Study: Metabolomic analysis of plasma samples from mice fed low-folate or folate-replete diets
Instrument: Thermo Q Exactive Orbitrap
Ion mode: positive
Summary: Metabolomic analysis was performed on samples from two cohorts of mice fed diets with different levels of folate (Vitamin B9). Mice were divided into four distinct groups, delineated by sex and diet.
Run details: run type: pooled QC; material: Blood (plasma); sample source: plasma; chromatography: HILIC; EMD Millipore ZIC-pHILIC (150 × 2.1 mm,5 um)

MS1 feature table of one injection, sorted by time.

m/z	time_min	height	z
331.002	10.27	6.9e4	-
710.831	10.29	2.2e5	-
212.011	10.29	1.3e5	-
758.717	10.29	1.0e5	-
143.082	10.29	7.9e4	-
163.075	10.29	7.8e4	-
353.207	10.29	7.3e4	-
141.051	10.29	7.2e4	-
822.801	10.31	2.1e5	-
314.075	10.31	1.5e5	-
263.160	10.31	1.3e5	-
320.083	10.31	1.2e5	-
759.192	10.31	8.8e4	-
190.098	10.31	6.8e4	-
873.428	10.33	1.3e5	-
676.173	10.33	1.2e5	-
140.082	10.33	1.0e5	-
682.947	10.33	9.7e4	-
237.996	10.33	8.8e4	-
216.014	10.35	1.5e5	-
105.954	10.35	1.5e5	-
188.055	10.35	1.4e5	-
182.085	10.35	1.3e5	-
227.064	10.35	1.2e5	-
219.195	10.35	1.0e5	-
233.150	10.35	9.4e4	-
136.048	10.35	7.7e4	-
192.033	10.37	2.3e5	-
710.920	10.37	1.9e5	-
781.812	10.37	1.9e5	-
146.027	10.37	1.9e5	-
97.991	10.37	1.3e5	-
173.137	10.37	9.6e4	-
105.104	10.37	7.3e4	-
245.113	10.39	3.6e5	-
710.876	10.39	2.4e5	-
744.679	10.39	2.2e5	-
327.127	10.39	1.7e5	-
527.158	10.39	9.8e4	-
758.773	10.39	8.7e4	-
787.601	10.39	8.0e4	-
172.153	10.41	1.1e5	-
82.014	10.41	8.6e4	-
136.076	10.41	8.2e4	-
176.067	10.43	3.6e5	-
759.303	10.43	1.6e5	-
760.582	10.43	9.0e4	-
99.055	10.43	8.5e4	-
123.040	10.45	3.1e5	-
157.097	10.45	1.7e5	-
332.156	10.45	1.5e5	-
750.343	10.45	1.5e5	-
126.066	10.45	1.0e5	-
212.082	10.47	1.6e5	-
265.112	10.47	1.2e5	-
160.097	10.47	9.5e4	-
353.207	10.47	6.1e4	-
405.199	10.49	3.1e5	1
304.899	10.49	1.5e5	-
322.910	10.49	1.0e5	-
744.822	10.49	8.0e4	-
803.290	10.51	2.4e5	-
144.928	10.51	1.6e5	-
278.903	10.51	1.0e5	-
226.180	10.51	9.2e4	-
234.918	10.51	7.1e4	-
711.058	10.51	6.9e4	-
193.095	10.53	2.2e5	-
396.916	10.53	2.1e5	-
193.134	10.53	1.8e5	-
382.876	10.53	1.6e5	-
853.433	10.53	1.5e5	-
400.887	10.53	1.4e5	-
674.852	10.53	1.2e5	-
274.932	10.53	1.1e5	-
212.033	10.53	8.0e4	-
128.082	10.53	7.9e4	-
218.936	10.53	7.7e4	-
781.711	10.53	7.3e4	-
237.196	10.53	6.8e4	-
391.960	10.55	1.9e5	-
237.911	10.55	1.6e5	-
262.151	10.55	8.5e4	-
240.142	10.55	8.0e4	-
158.118	10.55	5.7e4	-
803.231	10.57	1.8e5	-
853.369	10.57	1.6e5	-
212.175	10.57	1.5e5	-
823.065	10.57	1.3e5	-
164.067	10.57	1.2e5	-
384.221	10.57	1.0e5	-
141.051	10.57	7.7e4	-
421.173	10.57	7.6e4	-
139.050	10.59	1.7e5	-
822.853	10.59	1.6e5	-
744.585	10.59	1.5e5	-
314.123	10.59	1.4e5	-
743.639	10.59	8.1e4	-
331.002	10.59	5.8e4	-
232.141	10.61	2.9e5	-
291.155	10.61	2.9e5	-
284.121	10.61	2.1e5	-
231.098	10.61	1.5e5	-
331.147	10.61	1.4e5	-
247.129	10.61	8.3e4	-
193.159	10.61	8.2e4	-
208.191	10.61	7.6e4	-
195.123	10.61	7.2e4	-
646.689	10.61	7.0e4	-
262.140	10.63	5.8e5	-
744.536	10.63	2.2e5	-
109.101	10.63	2.1e5	-
212.014	10.63	1.8e5	-
683.272	10.63	1.7e5	-
781.812	10.63	1.4e5	-
102.091	10.63	7.7e4	-
275.103	10.63	5.8e4	-
245.038	10.65	4.6e5	-
271.027	10.65	4.0e5	-
267.020	10.65	2.3e5	-
251.054	10.65	2.0e5	-
803.348	10.65	1.8e5	-
744.775	10.65	1.7e5	-
278.987	10.65	1.6e5	-
173.117	10.65	1.1e5	-
265.009	10.65	6.9e4	-
209.069	10.65	6.9e4	-
368.883	10.65	5.8e4	-
284.995	10.67	1.4e5	-
190.107	10.67	8.7e4	-
190.993	10.69	4.3e5	-
189.149	10.69	8.2e4	-
261.121	10.71	1.7e5	-
710.876	10.71	1.5e5	-
175.119	10.71	9.9e4	-
156.138	10.71	8.1e4	-
232.165	10.71	7.9e4	-
318.939	10.71	6.8e4	-
252.049	10.73	2.0e5	-
298.137	10.73	2.0e5	-
910.263	10.73	1.5e5	-
212.974	10.73	1.3e5	-
352.909	10.73	1.1e5	-
81.045	10.73	8.2e4	-
126.091	10.73	7.5e4	-
136.076	10.73	7.1e4	-
295.150	10.75	3.9e5	-
527.159	10.75	1.0e5	-
277.199	10.75	9.5e4	-
213.113	10.75	6.9e4	-
759.193	10.77	1.4e5	-
199.169	10.77	9.4e4	-
219.134	10.81	5.7e5	-
247.140	10.81	2.8e5	-
853.556	10.81	1.3e5	-
147.113	10.81	1.3e5	-
212.128	10.81	8.2e4	-
262.103	10.83	4.4e5	-
243.098	10.83	8.8e4	-
221.077	10.85	1.0e5	-
305.145	10.85	7.7e4	-
263.124	10.87	1.2e5	-
132.102	10.87	1.2e5	-
154.086	10.87	6.5e4	-
164.930	10.89	2.8e5	-
380.894	10.89	1.5e5	-
744.725	10.89	1.3e5	-
710.919	10.89	1.1e5	-
223.075	10.91	4.2e5	-
203.053	10.91	4.1e5	-
853.493	10.91	2.3e5	-
100.112	10.95	1.3e5	-
142.948	10.97	5.3e5	-
380.858	10.97	1.9e5	-
803.289	10.97	1.2e5	-
358.912	10.97	1.1e5	-
176.962	10.99	2.7e5	-
262.907	11.01	1.7e5	-
134.118	11.01	9.5e4	-
233.149	11.03	1.0e5	-
203.007	11.08	1.6e5	-
758.994	11.10	1.5e5	-
212.177	11.10	1.5e5	-
276.921	11.10	1.3e5	-
219.134	11.10	1.2e5	-
750.197	11.12	1.5e5	-
233.161	11.14	4.2e5	-
755.547	11.14	2.3e5	-
755.661	11.16	3.5e5	-
220.925	11.16	2.8e5	-
699.112	11.16	2.7e5	-
300.891	11.16	2.1e5	-
347.180	11.18	2.9e5	-
218.150	11.18	1.9e5	-
353.134	11.18	1.6e5	-
254.939	11.18	1.3e5	-
291.155	11.22	5.1e5	-
776.678	11.22	2.7e5	-
304.161	11.22	1.7e5	-
280.935	11.22	1.5e5	-
